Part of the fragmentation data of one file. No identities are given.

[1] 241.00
65.0000 (56) 94.0000 (100) 137.0000 (41) 191.0000 (41)
